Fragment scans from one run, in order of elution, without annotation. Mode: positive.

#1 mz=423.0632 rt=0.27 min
M/Z,abundance
367.1140,370
366.1095,1510
365.1054,10000
204.0573,204
203.0524,2861
185.0412,1267
164.9267,283

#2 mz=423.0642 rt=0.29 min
M/Z,abundance
367.1143,334
366.1096,1145
365.1047,10000
204.0559,224
203.0525,3999
185.0426,1262
164.9239,410
142.9482,367

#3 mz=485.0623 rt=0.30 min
M/Z,abundance
367.1081,413
366.1068,1453
365.1063,10000
203.0529,2184
185.0414,1167
164.9241,267
142.9477,385

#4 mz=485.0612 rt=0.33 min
M/Z,abundance
366.1126,1320
365.1064,10000
203.0561,1384
185.0415,1406
164.9292,671
142.9487,417
135.0033,427

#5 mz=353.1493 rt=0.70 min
M/Z,abundance
307.1416,451
238.0675,549
237.0650,9380
227.0789,352
220.0586,751
219.0540,10000
210.0735,792
209.0696,8521
207.0547,3711
192.0593,332
191.0595,7046
189.0434,2339
173.0491,1168
171.0334,1009
169.0357,356
165.0453,556
151.0289,2415
149.0127,718
133.0175,1967
131.0022,635
115.0079,1136
112.9920,699

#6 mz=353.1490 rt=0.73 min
M/Z,abundance
307.1399,688
238.0697,321
237.0642,9443
220.0585,545
219.0542,10000
210.0744,684
209.0700,8540
209.0284,303
207.0537,2886
192.0624,406
191.0596,8076
189.0434,2588
173.0472,1487
171.0341,920
167.0233,375
165.0438,547
151.0262,1899
149.0122,729
133.0173,1669
131.0008,815
115.0073,1107
112.9910,830

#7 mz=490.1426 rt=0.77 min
M/Z,abundance
393.0770,272
392.0648,812
376.0623,772
375.0627,1669
374.0587,10000
357.0592,272
356.0486,2021
307.1384,759
209.0698,1422
207.0557,859
207.0309,356
191.0609,1725
190.0475,459
189.0420,556
173.0460,469
171.0329,447
157.0799,413
151.0267,425
149.0147,272
133.0180,666
131.0038,250
115.0085,334

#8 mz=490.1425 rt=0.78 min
M/Z,abundance
392.0696,1169
376.0549,656
375.0636,1854
374.0580,10000
356.0461,2351
307.1425,629
209.0688,2544
191.0587,2339
189.0440,947
173.0518,334
171.0335,360
157.0829,398
151.0285,788
133.0152,420
131.0006,338

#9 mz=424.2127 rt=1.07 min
M/Z,abundance
330.1432,202
329.1415,912
312.1339,262
311.1276,1918
235.0684,537
234.0648,10000
217.0555,804
216.0548,9209
206.0702,403
199.0480,337
198.0441,2119
188.0589,597
170.0470,295

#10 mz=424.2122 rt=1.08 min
M/Z,abundance
329.1392,1081
312.1295,212
311.1271,2437
257.0820,264
235.0681,837
234.0644,8574
217.0569,1027
216.0543,10000
206.0686,260
199.0464,264
198.0450,2175
188.0605,605
170.0516,254

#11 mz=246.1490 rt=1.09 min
M/Z,abundance
217.0716,337
206.0723,1072
199.0686,372
188.0595,1350
170.0519,693
160.0813,1847
154.0808,297
151.0757,3284
137.0741,399
136.0732,10000
114.0905,4062
96.0826,305

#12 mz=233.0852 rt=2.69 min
M/Z,abundance
219.0761,789
218.0679,10000
217.1108,1143
217.0571,1665
201.0674,822
191.0754,555
190.0745,2373
189.0668,849
175.0475,648
162.0807,2225
161.0713,2327
157.0774,528
147.0523,655
146.0956,521
145.0746,822
119.0597,648

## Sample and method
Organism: Leptospira
Mass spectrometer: maXis
This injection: strain: Manilae; method: C18 LC-MS/MS positive mode, maXis; medium: medium with vitamin B12
Project: Leptospira-media-test
Keywords: Leptospira media
